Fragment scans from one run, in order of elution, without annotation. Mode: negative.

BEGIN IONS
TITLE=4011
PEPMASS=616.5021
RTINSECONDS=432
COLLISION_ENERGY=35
375.238 12
462.285 7
480.295 100
552.334 6
554.314 6
570.345 50
END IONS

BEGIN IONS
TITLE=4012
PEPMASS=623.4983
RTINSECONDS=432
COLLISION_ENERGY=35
147.830 84
314.658 85
349.293 100
378.723 79
403.688 80
414.023 93
END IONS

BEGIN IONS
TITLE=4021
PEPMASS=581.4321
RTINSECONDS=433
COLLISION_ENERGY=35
75.102 10
78.022 11
82.092 9
84.107 10
112.985 13
255.232 46
299.257 12
403.270 12
535.472 50
581.432 100
END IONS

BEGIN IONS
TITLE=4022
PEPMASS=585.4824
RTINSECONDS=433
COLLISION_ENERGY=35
82.071 30
87.073 35
102.985 28
124.902 32
139.006 100
174.955 44
197.206 32
265.296 36
274.260 31
END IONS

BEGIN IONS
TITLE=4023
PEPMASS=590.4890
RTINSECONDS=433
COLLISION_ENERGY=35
115.090 84
384.874 87
469.564 100
499.434 94
554.046 94
590.484 100
END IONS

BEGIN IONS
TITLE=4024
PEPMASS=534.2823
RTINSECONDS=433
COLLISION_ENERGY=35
89.084 76
171.977 100
225.777 89
252.840 72
321.330 87
418.304 92
END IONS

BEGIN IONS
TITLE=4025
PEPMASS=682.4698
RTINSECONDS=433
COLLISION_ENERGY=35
100.933 94
115.920 32
158.974 100
262.098 11
418.952 12
454.256 10
679.547 11
END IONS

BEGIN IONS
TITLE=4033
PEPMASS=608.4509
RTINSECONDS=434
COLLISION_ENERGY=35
276.110 8
279.231 27
280.235 27
281.248 41
282.251 34
307.995 8
376.360 8
411.136 8
499.385 8
562.490 100
END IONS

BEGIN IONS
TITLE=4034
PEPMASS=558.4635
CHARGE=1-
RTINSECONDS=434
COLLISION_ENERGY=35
119.915 26
227.971 25
233.910 22
278.267 22
297.907 24
417.072 24
492.090 22
558.464 100
END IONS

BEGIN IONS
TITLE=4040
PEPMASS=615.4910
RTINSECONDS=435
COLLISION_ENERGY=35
105.953 100
118.985 92
200.977 82
567.238 99
END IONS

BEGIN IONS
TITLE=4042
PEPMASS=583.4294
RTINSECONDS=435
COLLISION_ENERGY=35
102.871 8
111.960 7
146.961 14
155.894 8
174.955 100
242.942 50
274.037 7
310.930 20
315.061 19
396.145 9
537.205 12
541.951 7
548.203 7
583.431 24
END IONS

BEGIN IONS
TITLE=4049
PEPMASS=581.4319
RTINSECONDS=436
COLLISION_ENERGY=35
80.985 30
85.034 31
89.108 28
200.054 28
212.810 34
222.279 27
226.247 27
255.232 44
373.388 34
443.534 30
535.472 47
559.243 34
581.431 100
END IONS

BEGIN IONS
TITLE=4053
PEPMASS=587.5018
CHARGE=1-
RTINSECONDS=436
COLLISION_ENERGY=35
81.987 15
112.985 27
121.961 16
180.928 14
232.954 13
248.899 17
248.959 14
305.247 28
306.250 20
307.233 18
395.387 15
432.520 15
482.140 15
552.498 100
END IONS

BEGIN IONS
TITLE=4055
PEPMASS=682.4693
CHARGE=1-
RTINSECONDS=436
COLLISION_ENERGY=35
100.933 79
115.920 56
158.975 100
END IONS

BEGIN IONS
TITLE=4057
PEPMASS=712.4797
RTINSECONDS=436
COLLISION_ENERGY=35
100.934 86
115.921 46
115.974 13
118.060 15
133.003 15
158.976 100
243.136 12
246.285 12
304.913 15
351.656 11
513.300 12
END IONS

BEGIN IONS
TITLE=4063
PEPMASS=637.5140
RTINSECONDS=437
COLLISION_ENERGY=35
84.009 30
112.985 100
288.733 15
424.971 15
434.051 15
552.499 16
585.037 16
END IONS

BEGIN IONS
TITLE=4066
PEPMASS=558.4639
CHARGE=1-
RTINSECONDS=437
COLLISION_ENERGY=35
110.015 22
147.061 24
371.704 26
434.530 29
558.464 100
END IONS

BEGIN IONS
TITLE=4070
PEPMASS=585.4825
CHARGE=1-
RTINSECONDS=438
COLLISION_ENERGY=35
74.093 46
139.006 100
213.857 32
233.262 34
237.896 34
243.829 32
409.265 40
END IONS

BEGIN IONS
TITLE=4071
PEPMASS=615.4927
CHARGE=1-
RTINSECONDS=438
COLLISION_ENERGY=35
91.908 8
93.350 8
173.408 100
259.010 9
342.890 9
END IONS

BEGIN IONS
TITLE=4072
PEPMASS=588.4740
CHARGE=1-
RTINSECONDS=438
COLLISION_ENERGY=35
203.799 59
251.104 52
386.404 53
407.767 57
412.374 51
478.849 61
515.612 53
545.454 79
553.500 100
END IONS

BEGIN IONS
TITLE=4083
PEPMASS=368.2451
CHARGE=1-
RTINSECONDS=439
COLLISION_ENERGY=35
84.883 27
88.972 22
183.050 31
204.827 30
224.076 67
227.238 25
296.097 30
324.091 100
END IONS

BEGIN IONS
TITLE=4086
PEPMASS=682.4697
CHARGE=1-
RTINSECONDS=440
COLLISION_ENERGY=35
83.057 11
100.933 76
111.021 11
115.920 38
127.994 13
158.974 100
185.115 14
203.200 12
246.863 12
446.849 13
511.250 13
END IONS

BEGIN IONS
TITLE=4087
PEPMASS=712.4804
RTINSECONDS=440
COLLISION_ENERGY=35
100.934 100
115.921 38
158.976 100
283.085 11
304.914 14
392.307 11
END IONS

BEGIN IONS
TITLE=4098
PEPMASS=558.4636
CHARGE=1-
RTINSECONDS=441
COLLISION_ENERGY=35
102.959 96
105.146 99
122.088 94
157.156 100
178.995 90
194.940 92
233.804 97
551.205 100
END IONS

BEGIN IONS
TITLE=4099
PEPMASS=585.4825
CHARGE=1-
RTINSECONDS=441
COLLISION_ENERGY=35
83.314 8
86.256 8
87.629 8
129.400 8
139.006 23
140.124 8
142.627 8
173.405 100
400.699 7
404.508 8
END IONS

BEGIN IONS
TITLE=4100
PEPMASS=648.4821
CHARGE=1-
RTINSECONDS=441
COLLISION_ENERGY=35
84.043 21
96.948 21
240.019 20
480.294 43
526.462 41
570.450 100
601.301 24
612.390 47
END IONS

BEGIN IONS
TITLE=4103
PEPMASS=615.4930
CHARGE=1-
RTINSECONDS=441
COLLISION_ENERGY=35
79.759 9
79.773 9
80.577 9
83.224 8
88.810 10
106.686 9
129.793 8
145.286 8
148.847 10
165.753 10
173.400 38
173.410 100
274.902 9
360.802 9
END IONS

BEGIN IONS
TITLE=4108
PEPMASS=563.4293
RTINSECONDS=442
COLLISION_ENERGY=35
86.967 13
100.933 28
115.920 19
158.975 27
190.209 15
375.084 15
489.793 17
499.001 17
563.430 100
END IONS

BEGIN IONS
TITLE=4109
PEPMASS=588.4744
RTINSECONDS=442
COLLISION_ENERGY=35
96.103 29
105.030 25
112.985 82
248.899 63
327.923 36
441.101 29
444.131 28
470.427 31
552.498 66
588.477 100
END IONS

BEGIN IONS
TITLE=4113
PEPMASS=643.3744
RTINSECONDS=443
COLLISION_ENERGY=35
98.071 38
105.915 34
174.955 43
224.123 40
253.279 34
283.343 38
396.330 36
403.965 37
428.295 36
429.252 39
464.275 52
465.272 90
507.321 84
597.371 100
END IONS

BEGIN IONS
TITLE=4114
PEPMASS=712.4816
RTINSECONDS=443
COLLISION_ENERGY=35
90.070 53
100.933 77
158.975 100
160.880 41
180.045 41
493.787 47
520.115 47
553.876 46
END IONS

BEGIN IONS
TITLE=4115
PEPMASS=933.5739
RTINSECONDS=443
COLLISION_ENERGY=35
99.996 17
112.985 100
122.111 21
130.106 20
230.085 37
269.901 34
334.734 30
450.459 29
578.115 28
664.059 29
715.483 29
896.795 31
917.753 33
END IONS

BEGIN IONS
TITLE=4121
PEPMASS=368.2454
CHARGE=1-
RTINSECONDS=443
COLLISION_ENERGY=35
102.941 31
120.834 35
224.076 82
268.066 67
296.097 97
324.092 100
335.763 36
END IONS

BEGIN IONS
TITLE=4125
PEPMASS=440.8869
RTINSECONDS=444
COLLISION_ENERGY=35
76.965 10
96.095 10
104.065 9
139.137 10
146.960 14
160.000 11
174.955 100
304.913 98
END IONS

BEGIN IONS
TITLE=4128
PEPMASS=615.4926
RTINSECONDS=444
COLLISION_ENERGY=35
162.798 90
210.793 86
298.833 88
309.385 100
END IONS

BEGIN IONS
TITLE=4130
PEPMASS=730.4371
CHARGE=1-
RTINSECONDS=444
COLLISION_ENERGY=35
104.979 7
122.051 8
255.194 11
354.858 12
462.284 28
463.287 29
464.286 36
552.335 23
553.339 13
554.335 48
596.382 68
604.745 11
686.431 100
END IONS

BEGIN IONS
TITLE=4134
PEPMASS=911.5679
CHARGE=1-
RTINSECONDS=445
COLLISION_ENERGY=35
97.084 17
111.052 17
112.985 100
117.053 18
121.904 18
238.191 25
250.218 29
280.773 30
298.152 28
305.928 27
311.366 30
715.575 37
772.885 28
END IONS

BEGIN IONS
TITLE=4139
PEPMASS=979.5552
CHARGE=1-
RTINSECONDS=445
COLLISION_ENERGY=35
112.985 100
127.156 36
137.142 40
140.066 32
161.051 36
212.223 42
221.758 42
241.211 48
255.764 52
288.167 45
314.237 50
396.162 50
581.677 54
743.796 54
END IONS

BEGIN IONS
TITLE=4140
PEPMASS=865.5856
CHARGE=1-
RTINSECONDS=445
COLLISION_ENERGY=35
101.024 19
143.034 14
246.308 13
255.232 100
256.235 76
323.097 90
324.101 36
341.109 13
478.469 26
516.860 13
579.336 62
580.341 53
751.105 15
820.582 18
END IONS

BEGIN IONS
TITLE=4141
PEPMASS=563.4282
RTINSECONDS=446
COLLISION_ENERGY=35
86.123 29
100.933 39
104.920 27
158.975 28
174.803 29
255.257 30
279.272 37
300.732 28
563.432 100
END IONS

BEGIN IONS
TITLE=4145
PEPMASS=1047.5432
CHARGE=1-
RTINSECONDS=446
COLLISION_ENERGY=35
105.851 23
107.903 26
112.985 100
113.042 26
118.019 38
120.972 28
132.132 32
152.891 35
241.980 40
248.308 44
248.959 45
290.051 42
486.839 49
852.083 55
END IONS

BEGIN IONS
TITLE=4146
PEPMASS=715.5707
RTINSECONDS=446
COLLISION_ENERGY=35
85.993 71
90.044 79
129.119 83
149.039 79
330.327 88
699.507 100
END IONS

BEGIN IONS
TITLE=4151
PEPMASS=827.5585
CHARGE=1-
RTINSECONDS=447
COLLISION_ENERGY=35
89.922 16
96.959 100
98.969 20
186.198 32
208.210 36
234.882 34
250.884 36
374.862 35
771.110 36
827.566 95
END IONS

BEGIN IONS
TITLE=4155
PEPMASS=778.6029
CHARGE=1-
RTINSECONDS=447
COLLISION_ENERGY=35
145.117 5
161.017 4
168.042 10
171.810 5
205.064 6
217.942 6
229.262 5
243.032 6
339.823 7
385.923 6
434.783 6
716.580 13
717.578 11
718.583 100
END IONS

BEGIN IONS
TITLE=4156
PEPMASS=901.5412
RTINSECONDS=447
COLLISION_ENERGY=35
102.956 100
139.133 59
161.875 62
195.128 61
344.666 65
400.131 65
419.958 66
492.159 67
512.749 71
702.923 73
707.504 75
724.632 72
865.860 69
879.440 74
END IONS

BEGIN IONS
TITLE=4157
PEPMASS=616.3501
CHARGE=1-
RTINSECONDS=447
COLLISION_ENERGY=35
103.106 6
130.117 6
243.942 7
347.209 6
361.297 7
376.240 11
394.351 7
417.897 7
463.287 13
480.295 24
481.298 100
553.337 8
571.348 79
END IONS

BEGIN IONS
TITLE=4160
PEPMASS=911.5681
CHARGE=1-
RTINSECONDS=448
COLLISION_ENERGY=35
106.971 8
112.985 100
180.972 16
263.746 14
309.866 14
396.911 16
438.714 14
529.863 16
632.483 15
632.828 16
715.573 76
END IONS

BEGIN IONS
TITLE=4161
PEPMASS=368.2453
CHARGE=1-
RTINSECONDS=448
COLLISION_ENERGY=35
84.912 25
198.167 27
224.076 47
266.014 28
268.065 40
296.096 41
320.997 26
324.091 100
END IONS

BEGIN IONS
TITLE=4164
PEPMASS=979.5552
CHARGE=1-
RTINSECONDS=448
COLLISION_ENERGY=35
101.003 17
112.985 100
115.141 16
125.855 18
136.100 18
183.007 25
205.062 26
247.219 29
263.805 28
360.741 32
868.283 31
924.715 31
END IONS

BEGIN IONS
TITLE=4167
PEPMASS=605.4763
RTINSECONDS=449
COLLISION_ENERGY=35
81.023 14
100.933 100
115.920 47
131.011 13
158.975 60
186.883 15
234.837 14
434.272 15
END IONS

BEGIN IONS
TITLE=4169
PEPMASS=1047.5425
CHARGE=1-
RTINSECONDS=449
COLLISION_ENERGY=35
112.985 100
119.133 30
150.096 42
152.879 46
211.260 43
214.807 53
234.889 61
376.053 57
410.947 47
416.819 51
680.416 56
922.163 60
927.956 53
END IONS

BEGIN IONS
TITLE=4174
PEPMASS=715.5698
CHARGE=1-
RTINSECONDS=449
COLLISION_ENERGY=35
84.955 100
87.875 93
118.087 82
121.155 76
148.885 79
161.203 79
231.828 86
242.740 79
336.040 88
350.366 82
356.860 74
393.065 95
END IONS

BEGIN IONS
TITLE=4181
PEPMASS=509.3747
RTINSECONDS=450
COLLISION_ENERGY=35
128.870 10
146.961 17
174.955 88
176.788 11
284.043 11
302.330 12
304.913 100
372.899 11
399.814 12
414.025 13
END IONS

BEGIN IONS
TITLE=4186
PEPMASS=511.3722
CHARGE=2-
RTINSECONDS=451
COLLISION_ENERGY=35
102.956 22
173.407 100
238.930 18
242.465 12
306.917 13
315.062 16
333.072 88
374.842 16
441.662 13
465.168 63
694.449 12
796.453 14
826.254 12
1016.623 13
END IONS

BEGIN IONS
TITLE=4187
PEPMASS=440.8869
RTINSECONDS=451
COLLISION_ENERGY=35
103.005 9
146.961 43
152.038 10
174.955 100
243.192 11
304.913 98
320.140 12
347.653 12
386.796 10
END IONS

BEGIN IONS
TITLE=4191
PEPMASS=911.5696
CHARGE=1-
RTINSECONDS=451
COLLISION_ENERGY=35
112.052 24
112.985 100
140.847 30
161.046 36
173.992 39
242.825 37
284.115 36
345.114 44
384.934 48
482.156 43
505.905 53
536.496 59
645.543 46
715.578 50
END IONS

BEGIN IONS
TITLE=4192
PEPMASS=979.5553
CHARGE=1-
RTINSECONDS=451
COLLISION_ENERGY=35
105.885 59
111.876 56
112.985 99
122.087 63
321.956 90
353.997 95
813.991 91
874.122 100
END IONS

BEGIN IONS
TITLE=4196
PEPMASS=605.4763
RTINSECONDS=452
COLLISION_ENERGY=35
99.968 20
100.933 100
115.920 71
130.945 22
158.975 100
162.127 19
165.099 20
385.298 20
428.735 20
558.689 21
END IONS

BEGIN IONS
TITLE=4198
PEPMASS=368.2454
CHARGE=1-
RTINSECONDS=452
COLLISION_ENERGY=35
81.088 16
133.824 16
224.076 54
268.065 21
279.161 20
296.097 50
319.815 17
324.092 100
END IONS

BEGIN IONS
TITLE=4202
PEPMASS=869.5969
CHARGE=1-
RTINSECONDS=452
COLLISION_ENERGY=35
103.079 47
107.893 62
112.985 85
138.818 61
162.147 76
170.091 72
201.025 83
218.979 74
402.757 77
492.847 75
775.537 100
END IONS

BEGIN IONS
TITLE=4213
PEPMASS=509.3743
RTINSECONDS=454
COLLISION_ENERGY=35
146.961 14
148.122 10
151.838 14
169.202 11
174.955 100
205.802 11
304.913 95
333.309 12
462.428 10
END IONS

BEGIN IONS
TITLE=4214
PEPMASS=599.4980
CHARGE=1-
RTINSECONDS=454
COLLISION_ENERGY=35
104.913 24
238.761 23
424.028 37
427.915 26
463.272 100
514.015 28
527.215 27
553.322 64
END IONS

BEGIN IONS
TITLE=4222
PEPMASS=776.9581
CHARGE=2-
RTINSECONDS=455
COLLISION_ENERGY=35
173.406 88
188.617 6
227.382 6
235.053 6
290.087 29
367.603 6
479.618 7
581.181 12
649.045 7
717.582 22
760.519 7
776.957 100
1099.466 8
1264.838 8
END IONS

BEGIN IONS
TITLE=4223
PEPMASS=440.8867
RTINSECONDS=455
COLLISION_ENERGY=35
103.939 7
146.960 30
155.831 7
174.955 100
250.777 8
297.138 7
304.913 71
356.933 7
END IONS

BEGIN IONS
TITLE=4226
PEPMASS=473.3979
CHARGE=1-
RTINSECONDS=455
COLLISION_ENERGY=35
92.950 36
112.985 37
199.139 36
318.916 37
327.691 42
473.398 100
END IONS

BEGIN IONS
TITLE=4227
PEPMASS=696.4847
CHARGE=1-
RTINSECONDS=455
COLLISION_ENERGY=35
100.933 100
101.933 34
115.920 49
125.893 29
135.856 28
155.103 28
158.974 87
173.940 26
176.802 25
469.129 30
684.067 32
END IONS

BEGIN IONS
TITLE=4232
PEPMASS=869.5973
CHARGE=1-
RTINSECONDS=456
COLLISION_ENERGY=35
91.908 38
112.985 100
128.907 56
133.144 57
135.858 60
239.866 74
485.447 79
507.070 84
574.249 90
691.340 92
END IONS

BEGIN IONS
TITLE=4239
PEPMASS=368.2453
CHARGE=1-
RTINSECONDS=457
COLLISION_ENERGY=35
68.049 38
70.031 28
76.083 30
129.130 30
142.917 34
199.044 30
224.077 32
324.092 100
END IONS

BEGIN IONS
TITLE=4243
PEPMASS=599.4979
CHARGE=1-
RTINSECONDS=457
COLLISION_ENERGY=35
139.876 26
183.956 20
191.946 25
204.009 20
464.277 32
480.293 26
554.513 100
END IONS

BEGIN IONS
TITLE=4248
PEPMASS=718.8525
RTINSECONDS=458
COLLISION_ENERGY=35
102.075 25
174.957 100
242.944 39
310.872 34
310.931 44
378.919 44
461.672 30
672.361 65
END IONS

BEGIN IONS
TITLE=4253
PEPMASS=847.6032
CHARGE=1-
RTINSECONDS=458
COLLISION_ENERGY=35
106.959 6
134.912 8
143.107 16
165.204 10
255.232 90
294.271 10
442.713 10
444.901 9
580.357 11
634.191 11
847.603 100
END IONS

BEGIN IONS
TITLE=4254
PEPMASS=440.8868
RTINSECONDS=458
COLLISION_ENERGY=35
72.903 9
78.037 7
133.119 7
146.961 33
174.955 89
229.214 8
244.751 9
304.912 100
END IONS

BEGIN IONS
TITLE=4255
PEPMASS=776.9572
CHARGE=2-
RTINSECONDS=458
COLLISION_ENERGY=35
147.294 31
147.303 34
147.313 73
147.323 40
147.332 29
173.401 44
173.410 100
174.955 30
329.438 24
368.888 26
428.765 26
527.342 23
716.576 73
776.957 95
END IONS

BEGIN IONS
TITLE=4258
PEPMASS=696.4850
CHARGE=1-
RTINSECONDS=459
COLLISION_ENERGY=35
100.933 100
103.867 14
115.920 51
148.153 14
158.974 70
163.805 14
251.847 15
331.343 15
462.214 14
486.528 14
END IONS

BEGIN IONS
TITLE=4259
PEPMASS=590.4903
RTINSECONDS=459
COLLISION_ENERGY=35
152.859 82
192.912 71
227.846 80
290.823 74
316.942 72
554.513 87
590.491 100
END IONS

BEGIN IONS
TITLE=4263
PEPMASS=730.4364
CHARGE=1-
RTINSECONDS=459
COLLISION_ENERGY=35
168.220 9
322.906 8
375.239 18
376.239 8
389.909 8
432.249 10
462.257 9
462.288 40
463.291 95
552.337 19
553.341 78
594.384 11
595.387 54
685.439 100
END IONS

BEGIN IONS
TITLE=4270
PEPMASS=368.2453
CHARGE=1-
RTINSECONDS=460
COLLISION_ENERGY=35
66.056 19
131.976 22
224.076 52
251.231 22
262.181 25
268.065 25
296.097 55
324.092 100
353.404 25
END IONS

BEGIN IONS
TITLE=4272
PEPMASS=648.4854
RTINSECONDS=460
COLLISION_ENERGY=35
110.975 100
112.985 17
130.003 12
339.023 12
364.029 13
378.107 12
480.298 14
557.210 13
576.139 13
END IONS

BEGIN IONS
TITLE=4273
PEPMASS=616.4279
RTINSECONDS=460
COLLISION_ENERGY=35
78.918 31
375.238 12
462.285 13
480.295 100
552.334 5
570.345 62
END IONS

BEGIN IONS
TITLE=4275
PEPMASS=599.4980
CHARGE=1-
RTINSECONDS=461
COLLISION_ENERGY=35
91.039 23
105.075 23
174.956 38
217.802 23
271.011 25
441.824 25
463.272 100
493.129 25
553.324 29
581.221 25
END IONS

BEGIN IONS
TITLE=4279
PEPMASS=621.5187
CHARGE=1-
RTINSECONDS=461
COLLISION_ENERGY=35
84.009 100
237.220 9
247.133 13
255.273 9
256.051 9
257.962 9
288.944 9
351.180 30
416.440 9
536.503 46
555.068 8
END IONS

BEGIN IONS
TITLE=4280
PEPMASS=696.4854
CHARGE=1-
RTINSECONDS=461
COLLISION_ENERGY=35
85.082 8
100.934 100
101.934 59
102.932 30
102.938 9
115.921 51
116.921 20
117.919 19
150.855 9
158.976 90
159.976 47
160.973 18
341.398 10
671.734 12
END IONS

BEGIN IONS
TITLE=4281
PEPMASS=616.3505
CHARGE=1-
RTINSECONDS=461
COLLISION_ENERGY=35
78.918 33
163.957 8
301.737 8
375.236 10
376.241 8
463.289 9
480.296 27
481.298 100
504.343 8
553.337 11
571.348 90
608.632 9
END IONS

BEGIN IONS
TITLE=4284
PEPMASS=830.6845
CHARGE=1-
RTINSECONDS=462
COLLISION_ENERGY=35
142.140 20
193.909 20
221.153 100
236.104 84
259.828 20
281.248 25
289.259 22
293.174 88
323.687 20
341.876 23
402.041 19
417.071 20
473.448 23
770.567 39
END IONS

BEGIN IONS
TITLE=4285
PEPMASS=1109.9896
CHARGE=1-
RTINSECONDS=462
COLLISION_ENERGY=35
179.158 5
205.952 6
232.990 5
379.392 6
380.767 7
388.113 6
572.479 100
575.864 7
757.766 6
END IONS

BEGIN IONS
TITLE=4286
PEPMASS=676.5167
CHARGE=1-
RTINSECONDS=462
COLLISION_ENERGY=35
96.960 16
139.006 100
END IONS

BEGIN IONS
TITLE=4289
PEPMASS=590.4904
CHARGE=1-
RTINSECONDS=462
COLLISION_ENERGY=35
95.115 44
96.122 47
112.985 57
157.112 56
158.198 52
193.852 45
202.851 40
291.288 51
480.915 48
504.894 51
507.271 55
590.492 100
END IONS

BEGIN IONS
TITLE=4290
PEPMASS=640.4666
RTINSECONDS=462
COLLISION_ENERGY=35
102.956 100
211.887 10
368.362 12
393.767 10
445.088 12
566.076 12
END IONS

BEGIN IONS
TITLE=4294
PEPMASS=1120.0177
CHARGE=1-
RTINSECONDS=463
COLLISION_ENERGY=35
113.963 5
120.967 5
150.818 6
237.221 22
280.263 23
281.266 10
399.324 8
486.379 8
536.503 100
537.506 87
544.207 7
583.513 17
1007.678 10
END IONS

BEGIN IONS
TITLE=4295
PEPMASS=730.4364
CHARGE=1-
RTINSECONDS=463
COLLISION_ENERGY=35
114.867 5
177.878 5
372.390 5
375.239 6
376.243 9
448.282 8
462.288 31
463.290 67
481.300 5
552.339 29
553.341 73
594.381 10
595.388 60
685.438 100
END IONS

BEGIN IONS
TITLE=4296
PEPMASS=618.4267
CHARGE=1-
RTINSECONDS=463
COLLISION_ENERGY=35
78.918 5
80.916 100
86.918 5
105.943 5
118.144 5
119.149 6
121.839 5
143.813 6
162.796 5
480.294 5
481.297 9
482.297 17
572.346 26
END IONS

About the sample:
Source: Homo sapiens
Acquired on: Obitrap ID-X Tribrid
Study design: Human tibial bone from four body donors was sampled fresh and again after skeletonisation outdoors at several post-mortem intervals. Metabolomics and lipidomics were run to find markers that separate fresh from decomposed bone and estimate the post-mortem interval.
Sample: material: tibial bone; decomposition stage: Skeletonised; clinical group: deceased body donor; time: 790 days post-mortem; method: HILIC, negative ESI, metabolomics
Study: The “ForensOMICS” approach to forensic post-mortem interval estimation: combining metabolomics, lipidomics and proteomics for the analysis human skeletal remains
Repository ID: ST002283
